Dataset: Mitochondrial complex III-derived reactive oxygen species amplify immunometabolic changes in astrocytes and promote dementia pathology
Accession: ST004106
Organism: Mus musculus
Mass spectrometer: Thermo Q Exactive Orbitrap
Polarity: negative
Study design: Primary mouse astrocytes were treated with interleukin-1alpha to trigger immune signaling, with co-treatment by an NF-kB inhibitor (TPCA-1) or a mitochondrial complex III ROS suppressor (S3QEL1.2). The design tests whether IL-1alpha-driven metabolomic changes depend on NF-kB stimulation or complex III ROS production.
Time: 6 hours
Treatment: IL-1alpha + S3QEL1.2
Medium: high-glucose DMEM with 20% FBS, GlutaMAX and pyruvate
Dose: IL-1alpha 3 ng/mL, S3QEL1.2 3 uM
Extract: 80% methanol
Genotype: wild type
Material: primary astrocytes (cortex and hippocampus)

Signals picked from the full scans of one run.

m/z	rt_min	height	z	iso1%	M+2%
124.007	12.84	9.2e4	-	-	-
127.003	12.84	8.4e4	-	-	-
268.988	12.84	6.9e4	-	-	-
139.999	12.84	4.7e4	-	-	-
114.002	12.84	4.7e4	-	-	-
274.913	12.84	3.9e4	-	-	-
121.040	12.84	3.8e4	-	-	-
902.765	12.84	3.5e4	-	-	-
484.986	12.84	3.4e4	-	-	-
83.014	12.84	3.2e4	-	-	-
137.940	12.86	1.2e5	-	-	-
154.087	12.86	7.4e4	-	-	-
630.818	12.86	6.9e4	-	-	-
154.026	12.86	5.3e4	-	-	-
179.046	12.86	4.3e4	-	-	-
518.844	12.86	4.3e4	-	-	-
155.010	12.86	4.1e4	-	-	-
171.066	12.89	7.0e4	-	-	-
127.051	12.89	6.8e4	-	-	-
97.029	12.89	5.3e4	-	-	-
131.071	12.89	5.1e4	-	-	-
730.757	12.89	5.0e4	-	-	-
294.872	12.89	4.7e4	-	-	-
115.051	12.89	3.9e4	-	-	-
95.014	12.89	3.7e4	-	-	-
150.056	12.89	3.4e4	-	-	-
194.974	12.89	3.3e4	-	-	-
151.026	12.89	3.0e4	-	-	-
510.860	12.91	3.9e5	-	-	-
608.836	12.91	1.9e5	-	-	-
480.982	12.91	6.6e4	-	-	-
153.019	12.91	5.2e4	-	-	-
806.753	12.91	4.7e4	-	-	-
413.870	12.91	3.8e4	-	-	-
185.057	12.91	3.7e4	-	-	-
176.035	12.91	3.4e4	-	-	-
828.738	12.91	2.9e4	-	-	-
387.010	12.93	1.8e5	-	-	-
538.818	12.93	6.9e4	-	-	-
166.051	12.93	5.3e4	-	-	-
305.032	12.93	4.9e4	-	-	-
414.885	12.93	4.9e4	-	-	-
188.056	12.93	4.2e4	-	-	-
644.906	12.93	4.0e4	-	-	-
174.041	12.93	3.7e4	-	-	-
236.056	12.93	3.5e4	-	-	-
336.876	12.93	3.3e4	-	-	-
289.033	12.95	4.1e5	1	8	12
428.855	12.95	1.1e5	-	-	-
632.781	12.95	1.0e5	-	-	-
158.082	12.95	7.2e4	-	-	-
135.031	12.95	5.6e4	-	-	-
454.838	12.95	4.6e4	-	-	-
122.033	12.95	2.9e4	-	-	-
532.842	12.97	1.4e5	-	-	-
434.864	12.97	1.2e5	-	-	-
458.852	12.97	6.9e4	-	-	-
157.050	12.97	6.0e4	-	-	-
728.792	12.97	5.3e4	-	-	-
201.135	12.97	4.8e4	-	-	-
254.937	12.97	4.2e4	-	-	-
526.832	12.97	3.9e4	-	-	-
112.052	12.97	3.6e4	-	-	-
560.800	12.97	3.0e4	-	-	-
123.028	12.99	5.5e4	-	-	-
253.093	12.99	3.6e4	-	-	-
227.202	12.99	3.4e4	-	-	-
145.025	12.99	3.4e4	-	-	-
127.999	12.99	3.3e4	-	-	-
148.040	12.99	2.9e4	-	-	-
281.978	13.01	3.5e5	-	-	-
308.098	13.01	1.2e5	-	-	-
379.955	13.01	9.7e4	-	-	-
401.937	13.01	5.8e4	-	-	-
128.030	13.01	5.3e4	-	-	-
336.886	13.01	5.3e4	-	-	-
88.012	13.01	3.5e4	-	-	-
177.030	13.01	2.8e4	-	-	-
133.021	13.03	3.1e5	-	-	-
83.025	13.03	1.4e5	-	-	-
523.057	13.03	1.4e5	-	-	-
143.071	13.03	1.1e5	-	-	-
336.954	13.03	1.0e5	-	-	-
159.066	13.03	6.9e4	-	-	-
406.075	13.03	5.2e4	-	-	-
163.040	13.03	3.7e4	-	-	-
499.914	13.03	3.7e4	-	-	-
168.066	13.03	3.2e4	-	-	-
133.008	13.05	4.2e5	-	-	-
96.966	13.05	2.0e5	-	-	-
290.981	13.05	8.9e4	-	-	-
139.017	13.05	8.0e4	-	-	-
115.000	13.05	7.9e4	-	-	-
331.947	13.05	5.4e4	-	-	-
115.008	13.05	4.5e4	-	-	-
129.092	13.05	3.8e4	-	-	-
252.973	13.07	1.2e5	-	-	-
151.051	13.07	7.0e4	-	-	-
176.927	13.07	5.4e4	-	-	-
114.999	13.07	4.6e4	-	-	-
256.236	13.07	4.5e4	-	-	-
266.967	13.09	1.5e5	-	-	-
72.993	13.09	1.3e5	-	-	-
147.020	13.09	7.3e4	-	-	-
158.910	13.09	5.6e4	-	-	-
434.930	13.09	5.1e4	-	-	-
350.950	13.09	4.9e4	-	-	-
167.046	13.09	4.4e4	-	-	-
391.967	13.09	4.3e4	-	-	-
121.040	13.09	4.2e4	-	-	-
180.030	13.09	3.6e4	-	-	-
159.103	13.09	3.1e4	-	-	-
127.015	13.11	4.1e5	-	-	-
308.992	13.11	1.4e5	-	-	-
338.988	13.11	1.3e5	-	-	-
156.912	13.11	1.1e5	-	-	-
196.013	13.11	8.0e4	-	-	-
734.904	13.11	6.2e4	-	-	-
135.971	13.11	6.0e4	-	-	-
94.972	13.11	5.5e4	-	-	-
799.918	13.11	4.5e4	-	-	-
351.104	13.11	3.9e4	-	-	-
163.051	13.11	3.4e4	-	-	-
132.974	13.13	2.2e5	-	-	-
241.012	13.13	1.5e5	-	-	-
126.031	13.13	1.1e5	-	-	-
98.949	13.13	7.0e4	-	-	-
127.040	13.13	6.4e4	-	-	-
156.998	13.13	5.5e4	-	-	-
123.902	13.13	5.3e4	-	-	-
386.969	13.13	5.2e4	-	-	-
140.994	13.13	4.6e4	-	-	-
152.046	13.13	3.8e4	-	-	-
215.005	13.13	3.2e4	-	-	-
92.025	13.13	3.0e4	-	-	-
139.015	13.15	9.6e4	-	-	-
919.866	13.15	9.2e4	-	-	-
257.176	13.15	7.6e4	-	-	-
232.939	13.15	5.8e4	-	-	-
303.012	13.15	5.2e4	-	-	-
180.066	13.15	4.8e4	-	-	-
132.992	13.15	4.3e4	-	-	-
661.978	13.15	3.4e4	-	-	-
184.992	13.15	3.2e4	-	-	-
407.991	13.15	3.2e4	-	-	-
311.469	13.17	2.2e5	2	23	-
821.889	13.17	1.6e5	1	36	-
701.942	13.17	1.6e5	1	11	-
133.028	13.17	6.1e4	-	-	-
260.860	13.17	3.9e4	-	-	-
129.032	13.17	3.4e4	-	-	-
746.895	13.17	3.2e4	-	-	-
72.017	13.17	2.9e4	-	-	-
560.173	13.17	2.9e4	-	-	-
282.462	13.19	2.1e5	-	-	-
527.971	13.19	1.5e5	-	-	-
236.988	13.19	7.9e4	-	-	-
830.444	13.19	6.5e4	2	51	-
130.039	13.19	4.6e4	-	-	-
735.404	13.19	4.0e4	-	-	-
83.014	13.19	3.7e4	-	-	-
186.041	13.19	3.2e4	-	-	-
89.025	13.19	2.9e4	-	-	-
294.484	13.21	4.2e5	2	28	-
516.972	13.21	4.1e5	2	44	-
252.490	13.21	3.2e5	-	-	-
313.462	13.21	1.4e5	-	-	-
125.044	13.21	1.3e5	-	-	-
527.955	13.21	1.3e5	2	49	-
100.004	13.21	1.1e5	-	-	-
272.947	13.21	8.1e4	-	-	-
576.948	13.21	7.4e4	2	52	-
136.040	13.21	7.0e4	-	-	-
151.040	13.21	6.6e4	-	-	-
242.985	13.21	5.4e4	-	-	-
176.981	13.21	5.4e4	-	-	-
149.024	13.21	4.9e4	-	-	-
308.968	13.21	4.7e4	-	-	-
157.062	13.21	4.2e4	-	-	-
96.995	13.21	3.9e4	-	-	-
72.009	13.21	3.1e4	-	-	-
685.913	13.21	3.0e4	-	-	-
349.054	13.24	1.2e5	-	-	-
674.923	13.24	1.1e5	2	64	-
565.962	13.24	1.0e5	-	-	-
286.478	13.24	8.7e4	-	-	-
212.980	13.24	6.9e4	-	-	-
609.961	13.24	4.9e4	-	-	-
96.987	13.24	4.0e4	-	-	-
447.031	13.24	3.4e4	-	-	-
316.954	13.26	9.4e4	-	-	-
745.894	13.26	8.4e4	-	-	-
319.043	13.26	7.9e4	-	-	-
391.021	13.26	5.4e4	-	-	-
506.038	13.26	5.3e4	-	-	-
781.955	13.26	4.6e4	-	-	-
173.082	13.26	4.1e4	-	-	-
645.921	13.26	3.8e4	-	-	-
219.051	13.26	3.1e4	-	-	-
315.958	13.26	3.0e4	-	-	-
535.037	13.28	2.2e5	1	17	-
546.502	13.28	1.3e5	2	48	-
264.976	13.28	1.2e5	-	-	-
528.957	13.28	6.3e4	-	-	-
126.499	13.28	5.0e4	-	-	-
189.004	13.28	4.5e4	-	-	-
172.098	13.28	4.2e4	-	-	-
217.003	13.28	4.1e4	-	-	-
588.028	13.28	3.8e4	-	-	-
162.049	13.28	3.3e4	-	-	-
196.061	13.28	3.1e4	-	-	-
171.041	13.28	3.0e4	-	-	-
197.022	13.28	2.8e4	-	-	-
663.024	13.30	1.2e5	-	-	-
725.910	13.30	9.7e4	-	-	-
154.014	13.30	9.1e4	-	-	-
141.264	13.30	6.0e4	-	-	-
626.437	13.30	4.9e4	-	-	-
272.480	13.30	4.8e4	-	-	-
114.936	13.30	4.7e4	-	-	-
136.048	13.30	4.5e4	-	-	-
595.490	13.30	3.7e4	-	-	-
563.934	13.30	3.3e4	-	-	-
200.056	13.30	3.2e4	-	-	-
149.009	13.32	2.8e5	-	-	-
587.030	13.32	5.3e4	-	-	-
148.044	13.32	3.5e4	-	-	-
96.972	13.34	1.2e5	-	-	-
685.007	13.34	1.1e5	-	-	-
225.985	13.34	1.0e5	-	-	-
647.915	13.34	7.3e4	-	-	-
129.030	13.34	4.9e4	-	-	-
172.025	13.34	4.2e4	-	-	-
161.036	13.34	3.6e4	-	-	-
96.975	13.34	3.0e4	-	-	-
120.038	13.36	1.4e5	-	-	-
843.872	13.36	5.2e4	-	-	-
291.018	13.36	3.4e4	-	-	-
241.989	13.36	2.9e4	-	-	-
135.050	13.38	5.5e4	-	-	-
114.028	13.38	5.5e4	-	-	-
97.041	13.38	5.1e4	-	-	-
203.140	13.38	4.8e4	-	-	-
270.002	13.38	4.3e4	-	-	-
398.886	13.38	4.0e4	-	-	-
169.062	13.38	3.8e4	-	-	-
122.033	13.38	3.7e4	-	-	-
150.056	13.38	3.6e4	-	-	-
141.056	13.38	3.5e4	-	-	-
150.019	13.38	3.4e4	-	-	-
226.003	13.38	3.4e4	-	-	-
188.056	13.38	3.2e4	-	-	-
165.019	13.40	1.9e5	-	-	-
782.984	13.40	7.2e4	-	-	-
99.045	13.40	5.5e4	-	-	-
170.997	13.40	5.1e4	-	-	-
178.051	13.40	3.3e4	-	-	-
116.972	13.40	3.0e4	-	-	-
193.953	13.42	2.0e5	1	19	-
157.123	13.42	1.1e5	-	-	-
94.981	13.42	9.7e4	-	-	-
255.913	13.42	7.1e4	-	-	-
168.066	13.42	3.3e4	-	-	-
198.899	13.42	2.8e4	-	-	-
414.846	13.44	3.4e5	-	-	-
432.856	13.44	9.7e4	-	-	-
610.798	13.44	9.5e4	-	-	-
194.956	13.44	9.1e4	-	-	-
474.812	13.44	5.6e4	-	-	-
124.051	13.44	4.6e4	-	-	-
488.877	13.44	4.2e4	-	-	-
140.012	13.44	3.1e4	-	-	-
180.066	13.44	3.0e4	-	-	-
500.972	13.46	2.3e5	1	12	-
742.068	13.46	1.3e5	1	30	-
308.978	13.46	3.8e4	-	-	-
941.846	13.46	2.9e4	-	-	-
95.976	13.48	1.5e5	-	-	-
194.939	13.48	1.2e5	-	-	-
194.937	13.48	1.1e5	-	-	-
145.062	13.48	9.0e4	-	-	-
96.960	13.48	8.7e4	-	-	-
135.031	13.48	5.6e4	-	-	-
840.045	13.48	5.5e4	-	-	-
292.906	13.48	2.8e4	-	-	-
394.846	13.50	1.7e5	-	-	-
287.995	13.50	9.4e4	-	-	-
256.910	13.50	5.7e4	-	-	-
115.076	13.50	5.7e4	-	-	-
136.991	13.50	5.5e4	-	-	-
608.837	13.50	4.9e4	-	-	-
128.040	13.50	3.4e4	-	-	-
142.026	13.50	3.3e4	-	-	-
316.909	13.50	2.9e4	-	-	-
314.880	13.53	2.2e5	-	-	-
135.945	13.53	1.2e5	-	-	-
352.890	13.53	1.2e5	-	-	-
142.998	13.53	8.9e4	-	-	-
534.802	13.53	8.5e4	-	-	-
404.053	13.53	6.9e4	-	-	-
173.009	13.53	5.6e4	-	-	-
137.940	13.53	5.5e4	-	-	-
296.869	13.53	3.8e4	-	-	-
332.890	13.53	2.8e4	-	-	-
236.903	13.55	2.7e5	-	-	-
275.088	13.55	1.2e5	-	-	-
510.860	13.55	1.2e5	-	-	-
414.858	13.55	7.9e4	-	-	-
330.879	13.55	6.2e4	-	-	-
200.986	13.55	6.0e4	-	-	-
630.818	13.55	5.8e4	-	-	-
554.824	13.55	4.4e4	-	-	-
234.914	13.55	3.9e4	-	-	-
272.924	13.55	3.7e4	-	-	-
414.886	13.55	3.0e4	-	-	-
434.864	13.57	1.7e5	-	-	-
532.843	13.57	1.3e5	-	-	-
458.853	13.57	8.6e4	-	-	-
354.838	13.57	5.6e4	-	-	-
378.886	13.57	4.7e4	-	-	-
436.827	13.57	4.6e4	-	-	-
370.989	13.57	4.4e4	-	-	-
632.781	13.57	4.3e4	-	-	-
176.944	13.57	3.6e4	-	-	-
652.799	13.57	3.0e4	-	-	-
273.013	13.59	2.1e5	-	-	-
274.872	13.59	1.5e5	-	-	-
158.910	13.59	6.6e4	-	-	-
272.019	13.59	3.4e4	-	-	-
476.958	13.59	3.3e4	-	-	-
296.895	13.59	3.1e4	-	-	-
456.846	13.59	3.0e4	-	-	-
454.838	13.61	8.9e4	-	-	-
625.186	13.61	5.5e4	-	-	-
428.856	13.61	5.1e4	-	-	-
280.909	13.61	4.1e4	-	-	-
467.953	13.61	3.4e4	-	-	-
184.975	13.63	9.9e4	-	-	-
454.976	13.63	7.3e4	-	-	-
252.924	13.63	6.7e4	-	-	-
275.872	13.63	3.3e4	-	-	-
416.966	13.63	3.1e4	-	-	-
436.840	13.63	3.0e4	-	-	-
489.936	13.63	2.8e4	-	-	-
127.004	13.65	5.9e4	-	-	-
184.973	13.65	4.1e4	-	-	-
130.014	13.65	3.7e4	-	-	-
338.979	13.65	3.1e4	-	-	-
342.929	13.67	4.0e5	-	-	-
369.976	13.67	3.5e5	-	-	-
361.029	13.67	1.0e5	-	-	-
261.073	13.67	6.9e4	-	-	-
445.016	13.70	1.8e5	-	-	-
157.025	13.70	3.9e4	-	-	-
163.015	13.70	3.0e4	-	-	-
402.011	13.72	3.0e5	1	10	-
457.993	13.72	1.6e5	-	-	-
317.099	13.72	3.8e4	-	-	-
851.060	13.72	3.1e4	-	-	-
128.040	13.72	3.0e4	-	-	-
171.020	13.74	6.1e4	-	-	-
927.056	13.74	4.6e4	-	-	-
753.084	13.74	3.5e4	-	-	-
184.918	13.74	3.1e4	-	-	-
117.929	13.74	3.0e4	-	-	-
263.962	13.74	2.9e4	-	-	-
306.067	13.76	2.9e5	2	30	-
807.098	13.76	1.3e5	1	31	-
829.080	13.76	1.0e5	1	35	-
338.066	13.76	5.0e4	-	-	-
905.074	13.76	4.9e4	-	-	-
247.057	13.76	4.1e4	-	-	-
304.061	13.76	2.9e4	-	-	-
146.046	13.78	4.0e5	1	5	-
633.127	13.78	2.6e5	1	23	9
731.104	13.78	1.8e5	1	26	-
246.062	13.78	7.2e4	-	-	-
184.994	13.80	1.7e5	-	-	-
797.137	13.80	1.4e5	1	32	-
340.940	13.80	1.4e5	-	-	-
492.069	13.80	4.5e4	-	-	-
247.166	13.80	4.4e4	-	-	-
114.936	13.80	4.1e4	-	-	-
611.184	13.80	3.5e4	-	-	-
82.041	13.80	3.5e4	-	-	-
178.044	13.80	3.0e4	-	-	-
197.056	13.80	2.8e4	-	-	-
205.035	13.82	2.7e5	-	-	-
190.035	13.82	2.4e5	-	-	-
184.992	13.82	9.1e4	-	-	-
586.059	13.82	7.8e4	-	-	-
376.029	13.82	5.5e4	-	-	-
185.052	13.82	4.0e4	-	-	-
376.010	13.84	5.9e4	-	-	-
135.895	13.84	4.9e4	-	-	-
281.969	13.86	2.0e5	-	-	-
285.910	13.86	7.5e4	-	-	-
157.050	13.86	5.5e4	-	-	-
430.945	13.86	4.1e4	-	-	-
319.007	13.86	3.7e4	-	-	-
